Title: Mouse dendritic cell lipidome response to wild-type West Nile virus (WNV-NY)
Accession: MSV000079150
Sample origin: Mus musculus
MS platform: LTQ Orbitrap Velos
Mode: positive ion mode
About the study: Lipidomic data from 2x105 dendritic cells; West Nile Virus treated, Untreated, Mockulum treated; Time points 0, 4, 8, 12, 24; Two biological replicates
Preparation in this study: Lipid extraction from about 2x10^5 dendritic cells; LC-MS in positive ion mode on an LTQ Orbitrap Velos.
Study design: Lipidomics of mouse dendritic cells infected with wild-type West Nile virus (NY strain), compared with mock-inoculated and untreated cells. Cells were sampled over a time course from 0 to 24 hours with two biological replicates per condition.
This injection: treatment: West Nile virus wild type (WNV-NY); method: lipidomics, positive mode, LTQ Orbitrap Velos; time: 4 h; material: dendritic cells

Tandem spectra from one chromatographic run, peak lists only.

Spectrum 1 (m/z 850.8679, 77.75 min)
833.9409:14 832.9320:4 579.5171:7 577.6421:18 563.6718:8 551.6527:10 549.5938:8 535.5975:43 521.5509:23 507.5387:100 493.5140:54 480.4617:3 479.4788:83 465.4823:62 451.4431:63 437.4341:48 423.4226:34 410.3745:2 409.4122:46 395.3910:22 381.3763:46 367.4478:12 353.4105:21 339.3151:3 327.4013:2 325.3430:3

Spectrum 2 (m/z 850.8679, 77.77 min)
833.9614:8 832.9860:5 815.7527:3 579.6630:2 577.5249:15 563.6745:6 551.6223:11 549.6107:7 535.5587:38 521.5807:22 508.6995:2 507.5322:100 493.5095:53 479.5060:94 465.4832:62 451.4485:55 437.3983:47 423.4241:53 409.3816:46 395.3945:26 382.0962:2 381.3639:46 367.4075:15 353.4080:21 339.3748:3 327.3337:2 325.2962:3

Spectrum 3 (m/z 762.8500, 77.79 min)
746.8574:2 745.8312:100 744.9613:11 621.3654:3 184.0900:3

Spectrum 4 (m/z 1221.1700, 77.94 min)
948.1094:4 947.0356:4 920.6514:3 919.9440:100 918.9674:65 917.9215:9 891.9878:3

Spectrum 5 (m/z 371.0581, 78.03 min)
355.0995:88 354.4294:2 353.1019:26 329.8586:4 329.0214:100 311.1242:10 294.9689:10 288.3537:4 274.3188:2 268.8810:4 259.3018:31 253.0356:3 244.2981:4 241.1644:6 204.1800:2 195.0773:26 162.1723:2 161.1559:3 147.0691:11 135.1002:4 129.0842:8

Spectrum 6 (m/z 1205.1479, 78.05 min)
960.0251:10 946.0060:17 931.9528:28 918.1156:35 917.5142:17 903.8831:100 889.7402:31 876.0125:32 861.9109:25 847.9456:23 833.8805:26 819.8439:60 805.8362:21 791.8845:65 777.8750:16 763.8561:50 735.7982:30 707.8214:9 535.6721:41 493.5588:13 479.5581:42 437.5271:17 423.4299:55 409.4569:12 395.4109:13 367.3292:20 353.3992:14 339.3824:13

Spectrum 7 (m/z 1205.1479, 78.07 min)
1187.2582:15 1145.6553:10 974.1884:9 946.3181:9 931.9805:21 918.0304:34 904.0656:100 889.9420:27 875.9429:16 861.6875:29 847.9128:36 833.9587:35 819.9209:59 805.9283:12 791.8130:55 790.8220:6 777.8445:9 763.8433:44 749.7854:8 735.4898:13 707.8231:12 535.6660:28 521.5815:7 507.6193:35 437.4350:17 423.4619:41 395.4626:19 381.4144:11

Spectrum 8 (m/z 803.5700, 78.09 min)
786.6211:32 785.8635:41 785.0267:20 774.9980:4 772.0396:4 768.7616:5 767.8724:8 766.9906:5 749.7448:4 748.4153:4 731.8932:4 730.4966:11 729.7039:4 728.8588:7 709.3116:6 659.7806:4 617.2432:5 593.5178:3 559.5688:3 551.3179:4 535.3905:3 450.1692:5 405.4050:4 221.0494:16 220.1274:100 219.0759:91 204.1701:4 203.1818:10

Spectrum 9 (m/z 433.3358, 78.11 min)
416.1981:4 377.0973:15 368.7946:5 321.0324:6 312.0106:4 279.1161:6 258.0293:4 244.9999:21 215.1475:5 210.9532:11 210.0196:4 178.8372:4 160.0580:4 149.0249:100 147.1176:6 132.9971:3 121.1013:5 106.8482:4 98.9853:47

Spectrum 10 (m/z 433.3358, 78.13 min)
416.2804:15 415.4649:30 397.3943:6 379.3968:3 377.1295:30 373.1894:4 335.2122:5 322.8653:32 321.8542:3 320.8890:36 318.9312:4 307.2038:28 293.2535:23 289.0778:100 287.1978:2 279.0514:8 275.0796:98 244.9090:2 235.8223:4 217.0740:2 211.1203:3 148.9558:25 141.0865:69 126.9916:67

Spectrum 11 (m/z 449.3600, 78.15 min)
432.3847:19 431.3889:52 413.4638:6 407.1822:4 403.4592:4 397.4052:3 393.2598:9 391.2485:3 389.3235:7 365.3758:3 319.3804:4 309.2338:34 308.2527:40 307.1764:5 296.2104:4 291.2224:82 290.1937:100 289.2064:23 287.3575:3 249.2957:4 195.1082:3 179.1955:3 177.9763:3 167.1751:7 151.1298:6 148.8926:3 143.1733:11 141.1545:86

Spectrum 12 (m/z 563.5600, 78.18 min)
547.1591:19 546.4301:11 545.5195:52 527.6676:8 517.5694:6 513.4934:6 509.5813:30 507.4766:34 502.8592:6 491.4748:11 489.5107:12 433.7244:6 331.1930:5 327.3096:18 325.3864:5 313.3827:10 308.2158:6 307.3113:22 297.3011:6 293.2539:32 285.2558:6 282.2664:100 281.2101:17 269.3182:5 265.2346:9 255.3091:7 237.2503:15 205.1696:6

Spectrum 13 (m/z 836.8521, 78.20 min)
819.9557:49 818.9193:19 809.0895:6 802.6133:6 801.8881:12 795.9160:6 785.9799:7 746.2511:8 715.6638:5 698.3456:7 643.2979:7 591.7510:12 580.6418:6 578.3369:9 577.5515:54 565.6539:55 563.6731:100 551.6768:38 549.5789:41 537.4954:62 535.7466:50 531.5347:8 521.7274:35 507.5846:83 409.4668:8 395.4639:60 353.4120:10 183.9855:9

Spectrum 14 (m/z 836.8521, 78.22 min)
819.6888:47 818.4006:5 801.8136:5 776.8214:4 763.5902:4 577.6571:23 565.5656:36 564.6171:5 563.6937:49 555.4441:4 551.6276:19 550.4324:5 549.6996:18 537.5891:22 535.7067:37 521.6154:18 510.6838:4 493.5900:12 479.5808:53 451.4843:100 423.4214:76 409.4163:9 395.4665:56 381.4525:8 369.4326:5 367.3509:47 339.3676:13 311.1513:4

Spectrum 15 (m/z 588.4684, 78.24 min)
574.1696:7 571.4590:55 570.4365:100 554.5632:11 553.4205:11 552.6622:9 542.5943:8 530.0059:12 510.5834:7 500.9227:12 490.1988:11 461.5152:7 447.4614:12 432.5282:18 427.2977:11 422.3453:8 415.2706:10 393.4457:7 373.3290:9 346.0808:8 322.2889:8 291.2762:14 279.6974:10 257.1824:9 251.1207:9 223.1626:7 141.9860:59 128.1436:21

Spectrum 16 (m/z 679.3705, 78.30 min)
662.6255:100 661.5657:55 621.5732:13 620.8829:7 616.5275:7 607.9559:6 581.6915:6 579.5730:7 574.3223:8 567.4613:9 553.4725:5 552.7684:5 549.6161:6 507.5217:7 501.5768:8 494.4057:6 489.3861:6 483.5089:7 473.2151:6 423.3613:6 409.4365:7 406.4083:8 398.2632:8 323.2616:10 266.0231:9 261.1870:6 237.0944:6 165.9314:8

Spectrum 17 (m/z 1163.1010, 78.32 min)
1145.3107:3 1144.4861:3 918.0310:16 890.8247:3 889.8896:81 862.7463:4 861.8942:100 847.8431:3

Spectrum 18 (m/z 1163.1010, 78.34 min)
1145.3536:6 917.8751:9 889.9222:80 876.0175:4 862.8031:2 861.8727:100 833.9709:3

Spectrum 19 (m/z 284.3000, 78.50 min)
267.2927:100 266.2618:49 256.2366:9 249.2167:56 248.2524:20 228.2818:3 226.2505:2 214.2189:5 213.2078:3 200.2134:4 199.2073:2 193.1734:2 178.1772:3 171.2182:2 170.1538:2 165.1971:3 158.1987:9 150.1471:4 142.1856:4 136.0055:2 114.1471:2 95.1033:2 88.1198:4

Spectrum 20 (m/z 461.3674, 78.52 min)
443.3890:16 439.8042:3 426.0485:2 425.2428:3 391.2865:2 389.4593:2 321.3218:21 320.6931:4 307.1682:37 303.1949:77 302.0159:2 289.1036:100 180.1791:2 155.1462:44 148.9681:10 141.0916:79 113.1504:4

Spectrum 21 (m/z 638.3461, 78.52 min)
582.2519:100 581.2485:13 526.1884:27 525.1859:9 394.0946:7 393.0907:9 337.0263:4

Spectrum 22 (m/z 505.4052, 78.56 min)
497.3997:6 495.7887:3 489.1144:6 488.2975:100 487.4217:48 478.3168:20 476.4937:3 469.3767:6 461.5022:3 460.8530:4 459.3234:5 449.3281:5 446.3009:7 445.4445:6 433.2747:7 429.4869:3 426.4848:3 403.4003:3 391.2610:3 381.4077:4 345.4013:3 333.2728:3 283.2640:3 281.3459:5 245.2319:3 237.0000:4 227.1608:3 225.1923:3

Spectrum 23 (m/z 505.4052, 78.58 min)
496.9817:3 490.5285:3 488.4126:100 487.4427:51 478.2854:21 469.3191:6 463.9207:3 449.4204:3 447.3806:4 445.4817:3 432.4812:3 417.4831:3 249.3138:2 235.2461:4 209.0042:2 181.2231:4 131.0399:2

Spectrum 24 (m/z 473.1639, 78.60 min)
456.3478:6 455.4451:11 437.3569:4 417.2910:4 279.1226:6 237.0732:100 195.0753:6

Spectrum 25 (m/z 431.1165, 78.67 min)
413.0810:22 389.2852:3 361.0292:8 316.9292:20 297.2815:3 261.7349:3 249.9148:3 249.0373:3 210.9514:8 208.9548:17 195.0360:4 174.1506:4 164.8144:3 120.0828:2 114.8921:2 109.1010:3 98.9853:100

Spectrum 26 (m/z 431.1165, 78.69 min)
415.1068:3 414.1401:19 413.2530:57 389.4542:3 375.2129:44 373.2576:5 372.1461:4 371.1865:6 358.2361:2 345.2897:2 343.0952:15 342.2706:4 341.0187:3 340.4158:2 322.0031:6 320.9127:100 318.9239:59 310.2547:2 261.2625:3 237.7618:3 237.1299:40 211.0026:6 209.0150:8 137.1602:2 122.1200:2

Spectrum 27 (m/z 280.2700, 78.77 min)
280.2669:100 263.2400:58 245.2293:34 221.2289:2 198.1875:3 184.1718:3 179.1815:4 175.1501:3 170.1559:3 165.1658:5 163.1501:3 161.1343:3 156.1402:3 151.1499:4 149.1341:4 147.1186:3 142.1243:4 137.1340:3 135.1184:3 133.1029:3 128.1085:5 123.1182:5 121.1026:3 114.0927:5 109.1025:7 100.0769:2 97.1024:3 95.0867:6

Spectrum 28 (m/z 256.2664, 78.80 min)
239.2024:66 238.1801:100 224.2831:5 221.1399:21 220.1592:21 214.1237:33 211.2349:7 202.0803:3 200.2048:17 197.0395:11 196.2243:41 195.0527:5 194.1838:4 191.8792:4 184.1098:3 183.0996:8 182.1469:6 180.0156:18 170.1007:10 168.1464:4 166.1983:7 155.0667:3 153.1894:8 144.1710:8 141.1803:5 130.1247:17 99.0493:3 97.0607:5

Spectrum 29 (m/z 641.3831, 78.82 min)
632.9741:7 624.4337:30 623.6293:39 622.7263:11 608.0298:7 606.8132:13 585.3021:21 583.5596:7 581.5552:18 565.5389:4 556.5486:5 551.7485:6 541.6094:5 536.6924:5 529.6574:7 517.5197:8 515.1886:4 511.4543:6 429.3729:6 401.3532:4 340.0895:8 309.2006:4 267.3108:11 221.2148:5 217.1774:5 211.0855:7 195.0516:100 153.0933:5

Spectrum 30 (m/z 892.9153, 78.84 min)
876.0070:18 874.5289:2 857.7094:2 762.5923:2 647.7957:2 619.7031:2 605.7368:3 597.4332:2 595.6244:4 591.7628:2 577.6921:3 563.7902:9 549.7444:8 535.6859:56 521.5308:13 507.6133:100 493.4944:5 451.4865:34 437.6924:3 423.5136:45 421.3167:2 409.3567:4 395.4487:21 381.3307:2

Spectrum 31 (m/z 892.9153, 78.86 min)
876.1713:6 875.4706:5 832.8114:2 770.1451:2 661.9116:4 641.5175:3 633.7830:3 621.6672:5 619.5963:2 618.6741:3 605.8566:2 593.8069:3 563.7334:14 549.6801:18 535.6860:72 521.6936:18 507.5414:100 479.4988:59 452.3952:4 451.5161:30 423.4982:36 409.3936:4 397.2750:3 367.3992:10 311.3037:2

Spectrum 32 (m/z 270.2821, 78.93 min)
253.2069:15 252.1885:52 242.1735:7 234.0996:10 228.1247:10 226.2673:5 216.0875:6 214.2580:2 211.1011:2 210.1243:13 196.1795:3 194.2122:3 193.1470:5 191.2426:2 172.1819:3 171.1557:2 159.0995:2 158.1343:100 156.1944:2 153.1671:5 144.1360:10 138.0732:5 130.9495:2 95.0993:3

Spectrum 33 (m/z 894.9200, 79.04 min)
894.9166:100 877.6085:12 876.9056:17 853.8121:5 852.9592:5 838.9872:2 809.9702:5 805.8732:3 801.3590:5 769.8962:4 747.1288:4 717.5007:3 692.6477:7 682.8657:3 653.4257:4 649.6483:4 642.2628:10 628.6401:4 621.6637:7 607.5361:7 606.7068:4 599.6222:2 593.6821:2 581.6874:5 571.6006:4 544.2463:5 516.4630:4 293.3439:5

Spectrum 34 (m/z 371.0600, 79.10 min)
355.0638:61 354.2340:3 353.0973:20 352.2675:2 328.9991:100 311.0749:8 294.9680:10 286.9216:3 268.9359:3 259.1606:19 258.2357:2 252.9560:2 241.2487:7 237.0424:3 203.1756:3 194.9693:22 147.0185:5 129.0911:5

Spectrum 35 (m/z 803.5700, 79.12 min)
794.6240:7 788.1052:6 786.4979:81 784.7396:8 773.7606:3 768.2036:7 750.9730:5 743.7295:10 741.0116:5 729.6798:6 716.7614:4 710.1360:10 709.3464:19 701.9253:7 690.7565:5 683.2972:4 663.7701:5 640.7244:4 636.2873:4 561.8519:9 532.3478:4 513.6011:6 506.3418:6 352.2925:4 221.2751:12 220.2287:88 219.1488:100 203.2171:7

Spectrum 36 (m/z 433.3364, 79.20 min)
377.0962:15 321.0356:7 306.1208:4 245.0001:22 208.9551:5 205.2150:5 204.9075:4 195.0308:4 189.8877:5 166.9538:4 149.0249:100 147.1181:8 98.9853:39

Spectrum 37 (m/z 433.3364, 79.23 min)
416.3018:12 415.3126:11 398.3211:4 377.2065:22 375.2939:3 373.2425:3 345.1308:6 335.2910:3 324.0426:4 322.9806:49 322.0280:7 320.9495:80 318.9561:6 307.2380:38 293.2032:26 292.2958:3 289.1533:100 287.7780:3 287.0252:3 279.2195:4 275.1145:89 212.9435:3 211.0238:9 208.9387:9 149.0256:23 141.1216:67 127.0687:61 99.1288:16

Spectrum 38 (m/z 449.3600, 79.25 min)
440.8674:4 432.4437:13 431.3745:61 413.4139:9 407.3944:4 393.2438:14 392.1903:4 390.2545:4 389.3632:15 337.2969:3 317.3691:3 309.2441:33 308.3036:37 307.2397:6 291.1459:100 290.2615:90 289.2262:27 288.1816:7 281.2678:3 279.8391:4 205.1733:3 151.0846:3 150.0832:8 149.0623:5 143.1171:20 142.1117:62 141.0771:93 125.0910:3

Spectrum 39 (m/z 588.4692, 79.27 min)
571.4668:69 570.4221:100 554.4610:10 553.5859:8 552.1825:43 547.6957:9 547.0029:10 545.3735:14 532.6366:11 529.4314:19 528.4751:9 525.3705:7 513.5619:9 447.5424:7 439.3966:7 432.1964:9 337.2701:9 332.8390:7 313.2950:11 311.2445:14 289.1761:7 283.3079:9 279.3178:8 259.2762:8 240.2727:9 228.1808:7 207.2034:9 142.0737:84

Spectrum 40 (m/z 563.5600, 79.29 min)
547.0730:29 546.3637:18 545.4490:62 524.3589:7 517.4683:7 509.5042:24 507.4686:27 505.3310:7 503.6135:5 459.7862:7 437.3503:8 341.3462:8 327.3853:18 313.3106:17 308.6703:11 307.2835:21 299.2605:11 297.3649:12 293.1661:38 282.2875:100 281.2878:15 269.1738:7 255.2011:21 251.1927:7 247.2271:7 237.1949:24 227.2523:7 209.0580:6

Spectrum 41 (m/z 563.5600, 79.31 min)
547.5593:6 546.7201:64 545.4288:59 528.3645:5 527.5190:7 509.5576:24 507.5471:20 506.7082:6 503.2590:13 491.3607:9 489.5505:6 427.2093:5 363.3360:7 327.3436:31 325.3961:7 317.3170:5 313.2767:6 307.3315:16 299.3205:8 293.2201:27 283.2729:9 282.3201:100 281.2791:20 265.2599:7 255.2164:17 237.1531:11 233.2839:7 219.1961:6

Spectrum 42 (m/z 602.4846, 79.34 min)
586.2050:12 585.5460:76 584.5369:100 566.4190:23 560.7614:7 546.5807:11 543.5842:10 542.3773:8 540.4478:13 515.2948:5 476.3083:16 462.4095:8 460.4953:7 456.4669:7 446.3553:5 419.9764:6 383.4088:5 345.2711:10 342.3767:6 267.2466:7 262.2051:6 250.2505:8 227.2191:7 223.1754:7 156.1054:5 143.0935:5 142.0550:24 135.1122:6

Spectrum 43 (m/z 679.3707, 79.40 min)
669.8719:6 662.5816:67 661.6385:100 659.6346:14 645.7519:11 644.7161:9 643.6736:8 636.2886:6 623.4427:31 619.4788:16 598.7170:5 583.8284:9 574.5739:5 535.4875:5 529.5539:11 480.4972:8 471.4796:6 451.4336:8 423.4733:9 405.1005:10 380.3438:8 373.4414:17 357.3818:5 329.1901:7 300.2620:7 277.2767:11 267.2629:8 195.0154:5

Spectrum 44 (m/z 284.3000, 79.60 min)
268.0482:4 267.2394:100 266.2393:46 265.2892:2 256.2209:12 249.2077:48 248.2785:26 247.2850:5 227.2879:3 224.2144:3 213.1814:2 199.1691:3 192.1744:3 171.1299:3 170.2106:3 166.1361:2 165.0982:2 164.1965:4 158.1506:12 150.0962:2 142.1051:2 137.0780:2 130.1265:2 129.0491:2 109.0938:2 102.1408:2

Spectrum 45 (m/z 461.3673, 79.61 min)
444.3230:6 443.4004:15 425.0881:2 405.1982:2 389.4688:3 373.3112:2 322.0343:3 321.2648:53 307.2154:32 303.2058:78 302.3525:10 301.1281:2 289.1201:100 288.1692:8 167.0094:3 163.1930:2 155.1163:53 149.0297:11 141.0518:79 113.1167:8 83.0590:11

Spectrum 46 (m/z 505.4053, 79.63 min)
489.7142:3 488.3068:100 487.4464:49 478.4463:14 471.5136:5 469.5120:5 463.4941:4 449.4320:6 447.2996:4 445.4832:2 433.3328:4 407.2679:2 393.2070:2 386.1811:3 379.3148:4 365.2654:2 363.3330:2 336.3434:2 335.3341:4 331.3455:2 323.2476:3 299.1802:2 283.1567:3 281.2217:4 235.2602:3 207.1442:5 183.1742:3 115.0869:3

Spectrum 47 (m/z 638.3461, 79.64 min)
582.2516:100 581.2482:15 526.1886:28 525.1844:8 470.1259:3 394.0939:9 393.0897:10 338.0298:2 337.0276:3

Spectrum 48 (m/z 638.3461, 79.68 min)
621.3032:10 583.2935:3 582.3049:100 581.2452:16 526.2096:3

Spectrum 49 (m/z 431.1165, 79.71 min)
425.2100:3 413.0813:33 375.1751:8 361.0286:9 316.9280:24 210.9523:13 208.9549:22 198.0103:3 174.1512:5 98.9852:100 98.0591:3

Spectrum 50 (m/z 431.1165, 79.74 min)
414.2842:22 413.0997:80 399.2946:5 388.1908:9 375.1346:47 373.3231:7 371.2344:8 361.1737:4 360.3658:9 344.9442:7 342.9743:33 342.1844:6 341.0210:6 321.8461:14 320.9406:100 318.9303:50 315.1491:5 311.2961:8 307.3205:5 301.1358:4 297.2699:5 289.3066:3 250.9921:7 245.1107:8 237.1196:67 210.9271:12 209.0041:10 99.0121:4

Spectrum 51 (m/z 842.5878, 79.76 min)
825.8748:32 825.0319:100 823.8931:88 814.9456:7 809.6249:9 806.2062:12 796.0060:7 787.8279:13 784.9501:8 782.4828:24 780.0880:9 769.7227:16 768.3738:19 764.8888:8 742.6077:11 716.0166:11 678.2072:11 674.6251:7 656.4209:7 585.5096:8 525.2559:8 501.8230:10 474.5583:7 417.2604:7 379.1702:10 337.3588:7 321.3391:11 191.1530:9
